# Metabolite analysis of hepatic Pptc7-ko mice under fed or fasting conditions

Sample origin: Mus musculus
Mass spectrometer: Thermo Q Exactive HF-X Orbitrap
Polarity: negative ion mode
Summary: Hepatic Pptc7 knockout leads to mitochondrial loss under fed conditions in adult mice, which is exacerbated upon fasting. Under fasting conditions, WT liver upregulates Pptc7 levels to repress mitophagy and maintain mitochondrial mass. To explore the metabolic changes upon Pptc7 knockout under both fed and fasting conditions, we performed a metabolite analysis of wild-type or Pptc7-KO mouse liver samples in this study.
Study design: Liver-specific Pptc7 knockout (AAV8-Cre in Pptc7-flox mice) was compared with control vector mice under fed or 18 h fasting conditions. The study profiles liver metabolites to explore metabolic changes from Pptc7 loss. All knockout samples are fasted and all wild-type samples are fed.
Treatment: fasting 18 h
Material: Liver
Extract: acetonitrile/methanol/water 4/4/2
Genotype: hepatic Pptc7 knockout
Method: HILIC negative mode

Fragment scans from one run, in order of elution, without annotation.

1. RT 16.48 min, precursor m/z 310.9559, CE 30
# ++++ (over 50%)
274.8807	292.8913

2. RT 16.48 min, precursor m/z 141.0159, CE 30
# ++++ (over 50%)
59.0127
# ++ (4 to 15%)
52.9880	64.9060	93.0311

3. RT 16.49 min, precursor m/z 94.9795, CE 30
# ++++ (over 50%)
76.9689
# +++ (15 to 50%)
94.9796

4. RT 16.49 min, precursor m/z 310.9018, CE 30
# ++++ (over 50%)
274.8807	292.8913

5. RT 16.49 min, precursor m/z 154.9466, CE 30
# ++++ (over 50%)
59.0127
# +++ (15 to 50%)
154.9465
# + (up to 4%)
136.9358

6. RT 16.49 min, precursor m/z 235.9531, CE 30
# ++++ (over 50%)
61.9872
# ++ (4 to 15%)
217.9092

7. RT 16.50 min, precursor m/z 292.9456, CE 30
# ++++ (over 50%)
274.8808
# +++ (15 to 50%)
232.9244

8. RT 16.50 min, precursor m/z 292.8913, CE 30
# ++++ (over 50%)
274.8807
# +++ (15 to 50%)
232.9243	292.8913

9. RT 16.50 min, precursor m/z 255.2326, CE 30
# ++++ (over 50%)
255.2328
# ++ (4 to 15%)
154.9464	172.9572
# + (up to 4%)
176.9286	194.9392	236.9373

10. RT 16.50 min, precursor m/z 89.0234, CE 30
# ++++ (over 50%)
89.0233
# + (up to 4%)
63.0192	71.0127	79.9412	85.8856	87.0074

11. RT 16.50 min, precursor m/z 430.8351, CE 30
# ++++ (over 50%)
412.8246

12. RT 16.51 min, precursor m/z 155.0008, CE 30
# ++++ (over 50%)
59.0127
# + (up to 4%)
136.9358

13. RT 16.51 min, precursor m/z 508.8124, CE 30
# ++++ (over 50%)
508.8124
# +++ (15 to 50%)
490.8018
# ++ (4 to 15%)
412.8242

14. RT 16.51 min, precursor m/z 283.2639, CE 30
# ++++ (over 50%)
283.2640
# + (up to 4%)
201.0247

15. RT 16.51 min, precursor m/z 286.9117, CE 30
# ++++ (over 50%)
232.9243

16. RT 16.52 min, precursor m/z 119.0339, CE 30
# ++++ (over 50%)
63.8775	73.1790	78.9558	95.6891	96.0167	99.3232

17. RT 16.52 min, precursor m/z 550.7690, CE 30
# ++++ (over 50%)
532.7583	550.7692
# ++ (4 to 15%)
274.8804
# + (up to 4%)
57.9273	122.1587	318.3069	508.8174

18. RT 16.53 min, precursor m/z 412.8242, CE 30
# ++++ (over 50%)
412.8247
# + (up to 4%)
82.9530	370.8682

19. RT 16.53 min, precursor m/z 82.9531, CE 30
# ++++ (over 50%)
82.9530
# + (up to 4%)
66.9581

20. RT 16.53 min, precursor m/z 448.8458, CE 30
# ++++ (over 50%)
412.8246

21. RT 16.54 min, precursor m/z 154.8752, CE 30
# ++++ (over 50%)
59.0127
# + (up to 4%)
136.9358

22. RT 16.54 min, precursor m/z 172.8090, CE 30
# ++++ (over 50%)
154.9465

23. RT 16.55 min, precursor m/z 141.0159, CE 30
# ++++ (over 50%)
59.0127
# ++ (4 to 15%)
63.7430	68.3453	77.5006	77.5032	80.4765	85.2185	93.1989	100.7648	123.3530

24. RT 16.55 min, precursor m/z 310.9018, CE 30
# ++++ (over 50%)
274.8807	292.8913

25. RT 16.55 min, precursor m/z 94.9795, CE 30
# ++++ (over 50%)
76.9689
# +++ (15 to 50%)
94.9795

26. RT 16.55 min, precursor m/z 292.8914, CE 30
# ++++ (over 50%)
274.8808
# +++ (15 to 50%)
232.9243	292.8914

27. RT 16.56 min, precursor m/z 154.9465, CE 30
# ++++ (over 50%)
59.0127
# +++ (15 to 50%)
154.9464
# + (up to 4%)
136.9358

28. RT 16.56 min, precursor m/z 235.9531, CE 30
# ++++ (over 50%)
61.9873
# ++ (4 to 15%)
217.9089

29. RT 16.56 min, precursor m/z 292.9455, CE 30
# ++++ (over 50%)
274.8808
# +++ (15 to 50%)
232.9243

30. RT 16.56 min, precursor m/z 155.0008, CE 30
# ++++ (over 50%)
59.0127
# + (up to 4%)
136.9358

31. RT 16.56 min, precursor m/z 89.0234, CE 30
# ++++ (over 50%)
89.0234
# + (up to 4%)
60.9921	71.0129	87.0077

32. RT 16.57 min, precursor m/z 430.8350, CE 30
# ++++ (over 50%)
412.8247

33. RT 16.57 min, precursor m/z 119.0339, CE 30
# ++++ (over 50%)
50.6092	51.5755	51.8709	55.9448	58.4869	59.5124	61.3244	93.3237	94.0289

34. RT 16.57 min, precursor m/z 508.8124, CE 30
# ++++ (over 50%)
508.8124
# +++ (15 to 50%)
490.8017
# ++ (4 to 15%)
412.8248

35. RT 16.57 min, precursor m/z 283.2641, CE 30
# ++++ (over 50%)
283.2641
# + (up to 4%)
201.0247

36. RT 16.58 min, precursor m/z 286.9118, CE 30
# ++++ (over 50%)
232.9242

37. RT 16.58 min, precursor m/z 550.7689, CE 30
# ++++ (over 50%)
532.7581	550.7690
# ++ (4 to 15%)
274.8806
# + (up to 4%)
508.8096

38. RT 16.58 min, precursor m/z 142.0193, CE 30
# ++++ (over 50%)
59.0127	60.0161
# +++ (15 to 50%)
61.0170	67.0432	79.0244	121.0996	127.9688

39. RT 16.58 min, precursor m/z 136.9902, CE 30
# ++++ (over 50%)
94.9796
# ++ (4 to 15%)
76.9689
# + (up to 4%)
91.1046

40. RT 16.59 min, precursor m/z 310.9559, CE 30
# ++++ (over 50%)
274.8808	292.8914

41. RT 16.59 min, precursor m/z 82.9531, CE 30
# ++++ (over 50%)
82.9531
# ++ (4 to 15%)
66.9581

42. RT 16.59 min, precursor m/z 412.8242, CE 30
# ++++ (over 50%)
412.8247
# + (up to 4%)
82.9530

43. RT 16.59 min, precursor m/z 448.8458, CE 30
# ++++ (over 50%)
412.8246

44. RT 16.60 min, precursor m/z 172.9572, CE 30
# ++++ (over 50%)
154.9465
# ++ (4 to 15%)
172.9572

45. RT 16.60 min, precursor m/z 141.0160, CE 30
# ++++ (over 50%)
59.0127
# ++ (4 to 15%)
73.6431	80.7614	85.1357	85.8762	95.6831	95.9685	117.2206	120.7220	129.3858

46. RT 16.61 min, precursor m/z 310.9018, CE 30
# ++++ (over 50%)
274.8807	292.8913

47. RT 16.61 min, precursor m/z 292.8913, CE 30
# ++++ (over 50%)
274.8807
# +++ (15 to 50%)
232.9243	292.8913

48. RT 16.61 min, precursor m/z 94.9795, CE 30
# ++++ (over 50%)
76.9689
# +++ (15 to 50%)
94.9796

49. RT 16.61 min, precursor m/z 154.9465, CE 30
# ++++ (over 50%)
59.0127
# +++ (15 to 50%)
154.9465
# + (up to 4%)
136.9358

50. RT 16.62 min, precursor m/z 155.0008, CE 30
# ++++ (over 50%)
59.0127
# + (up to 4%)
136.9358

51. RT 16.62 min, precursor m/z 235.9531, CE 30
# ++++ (over 50%)
61.9872
# ++ (4 to 15%)
217.9091

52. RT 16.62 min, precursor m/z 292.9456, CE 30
# ++++ (over 50%)
274.8809
# +++ (15 to 50%)
232.9244

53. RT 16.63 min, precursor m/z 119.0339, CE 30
# ++++ (over 50%)
59.0128	107.2703
# +++ (15 to 50%)
51.6821	60.4754	64.5447	66.5807	68.5800	108.8189	111.2281	111.9784

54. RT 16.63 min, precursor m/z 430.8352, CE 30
# ++++ (over 50%)
412.8247

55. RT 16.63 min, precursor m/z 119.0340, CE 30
# ++++ (over 50%)
81.9432	85.8764	108.0156	112.0122

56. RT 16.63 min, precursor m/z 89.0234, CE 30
# ++++ (over 50%)
89.0233
# + (up to 4%)
60.9921	71.0127	76.0647	87.0077

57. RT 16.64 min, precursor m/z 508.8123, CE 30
# ++++ (over 50%)
508.8125
# +++ (15 to 50%)
490.8016
# ++ (4 to 15%)
412.8242

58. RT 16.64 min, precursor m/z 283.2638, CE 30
# ++++ (over 50%)
283.2641
# + (up to 4%)
201.0248

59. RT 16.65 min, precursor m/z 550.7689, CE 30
# ++++ (over 50%)
532.7584	550.7690
# ++ (4 to 15%)
274.8806
# + (up to 4%)
173.9888	229.8512	240.1947	408.6530	434.1988	508.8120

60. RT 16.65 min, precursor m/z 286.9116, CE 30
# ++++ (over 50%)
232.9243

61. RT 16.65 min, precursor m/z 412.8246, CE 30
# ++++ (over 50%)
412.8246
# + (up to 4%)
82.9530

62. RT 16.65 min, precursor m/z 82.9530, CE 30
# ++++ (over 50%)
82.9530
# + (up to 4%)
66.9581

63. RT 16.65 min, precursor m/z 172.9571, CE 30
# ++++ (over 50%)
154.9465
# ++ (4 to 15%)
172.9572

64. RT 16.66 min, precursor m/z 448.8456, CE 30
# ++++ (over 50%)
412.8248

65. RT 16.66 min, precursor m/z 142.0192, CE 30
# ++++ (over 50%)
59.0128	60.0161
# +++ (15 to 50%)
58.9612

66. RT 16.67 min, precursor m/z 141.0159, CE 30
# ++++ (over 50%)
59.0127
# ++ (4 to 15%)
50.9569	60.9676	97.9013

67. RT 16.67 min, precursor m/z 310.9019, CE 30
# ++++ (over 50%)
274.8808	292.8914

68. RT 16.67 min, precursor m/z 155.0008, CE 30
# ++++ (over 50%)
59.0127
# + (up to 4%)
136.9357

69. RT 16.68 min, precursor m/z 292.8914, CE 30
# ++++ (over 50%)
274.8807
# +++ (15 to 50%)
232.9243	292.8912

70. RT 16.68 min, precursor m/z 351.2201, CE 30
# ++++ (over 50%)
116.9275	255.2328
# +++ (15 to 50%)
274.8807	292.8913	314.8723
# ++ (4 to 15%)
96.9590	294.8883	332.8439
# + (up to 4%)
158.1716	269.2114

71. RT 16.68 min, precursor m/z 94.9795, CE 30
# ++++ (over 50%)
76.9690
# +++ (15 to 50%)
94.9796

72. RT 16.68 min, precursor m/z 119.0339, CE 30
# ++++ (over 50%)
52.0473	87.0609	89.0819	90.0002

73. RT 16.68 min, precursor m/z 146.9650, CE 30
# ++++ (over 50%)
61.9872
# ++ (4 to 15%)
53.0776	54.9502	67.7552	72.7487	75.6178	77.5041	90.2406	92.4706

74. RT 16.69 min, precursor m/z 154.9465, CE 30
# ++++ (over 50%)
59.0127
# +++ (15 to 50%)
154.9465
# + (up to 4%)
136.9359

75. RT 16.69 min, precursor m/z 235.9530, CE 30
# ++++ (over 50%)
61.9872
# ++ (4 to 15%)
217.9091

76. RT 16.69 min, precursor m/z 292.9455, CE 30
# ++++ (over 50%)
274.8808
# +++ (15 to 50%)
232.9243

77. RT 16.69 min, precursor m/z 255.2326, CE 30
# ++++ (over 50%)
255.2327
# ++ (4 to 15%)
154.9465	172.9571
# + (up to 4%)
176.9288	194.9392	236.9374

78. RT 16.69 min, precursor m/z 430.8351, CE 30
# ++++ (over 50%)
412.8247

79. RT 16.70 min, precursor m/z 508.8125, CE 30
# ++++ (over 50%)
508.8127
# +++ (15 to 50%)
490.8020
# + (up to 4%)
412.8248

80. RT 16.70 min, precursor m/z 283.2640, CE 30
# ++++ (over 50%)
283.2641
# + (up to 4%)
59.0127	201.0250

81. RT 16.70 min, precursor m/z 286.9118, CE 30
# ++++ (over 50%)
232.9244

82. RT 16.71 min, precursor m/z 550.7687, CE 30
# ++++ (over 50%)
532.7582	550.7691
# ++ (4 to 15%)
226.9249	274.8806
# + (up to 4%)
82.9897	508.8135

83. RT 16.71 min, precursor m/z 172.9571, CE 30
# ++++ (over 50%)
154.9465
# ++ (4 to 15%)
172.9571

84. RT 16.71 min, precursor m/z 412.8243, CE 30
# ++++ (over 50%)
412.8247
# + (up to 4%)
82.9531

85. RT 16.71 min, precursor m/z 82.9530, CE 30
# ++++ (over 50%)
82.9530
# + (up to 4%)
66.9581

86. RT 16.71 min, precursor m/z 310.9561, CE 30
# ++++ (over 50%)
274.8807	292.8913

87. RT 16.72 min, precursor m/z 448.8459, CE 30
# ++++ (over 50%)
412.8248

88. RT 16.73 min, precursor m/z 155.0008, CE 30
# ++++ (over 50%)
59.0128

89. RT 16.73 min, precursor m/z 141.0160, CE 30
# ++++ (over 50%)
59.0127
# +++ (15 to 50%)
65.2810	69.1087	71.4627	74.4426	77.5019	78.7466	104.9802	107.2701	110.4287

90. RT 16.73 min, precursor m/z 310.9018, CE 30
# ++++ (over 50%)
274.8807	292.8913

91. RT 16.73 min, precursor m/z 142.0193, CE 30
# ++++ (over 50%)
59.0128	60.0161
# +++ (15 to 50%)
50.0036	56.0255	85.8755

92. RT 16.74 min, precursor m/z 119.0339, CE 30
# ++++ (over 50%)
59.4489	66.9063	69.6698	78.3645	79.8491	88.3850	100.3552

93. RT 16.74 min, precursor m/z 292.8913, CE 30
# ++++ (over 50%)
274.8808
# +++ (15 to 50%)
232.9244	292.8914

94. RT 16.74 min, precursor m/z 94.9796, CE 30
# ++++ (over 50%)
76.9689
# +++ (15 to 50%)
94.9795

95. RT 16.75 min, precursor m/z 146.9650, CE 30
# ++++ (over 50%)
61.9872
# ++ (4 to 15%)
53.7651	54.1899	58.0623	58.4063	58.6023	67.6215	70.9976	95.6664

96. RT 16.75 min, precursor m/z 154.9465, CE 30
# ++++ (over 50%)
59.0127
# +++ (15 to 50%)
154.9465
# ++ (4 to 15%)
136.9358

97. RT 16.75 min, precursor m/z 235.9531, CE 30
# ++++ (over 50%)
61.9873
# ++ (4 to 15%)
217.9093

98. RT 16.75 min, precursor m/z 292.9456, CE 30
# ++++ (over 50%)
274.8808
# +++ (15 to 50%)
232.9244

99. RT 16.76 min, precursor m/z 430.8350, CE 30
# ++++ (over 50%)
412.8246

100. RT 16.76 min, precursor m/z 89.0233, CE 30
# ++++ (over 50%)
89.0233
# + (up to 4%)
55.0272	71.0127	84.0057	87.0076
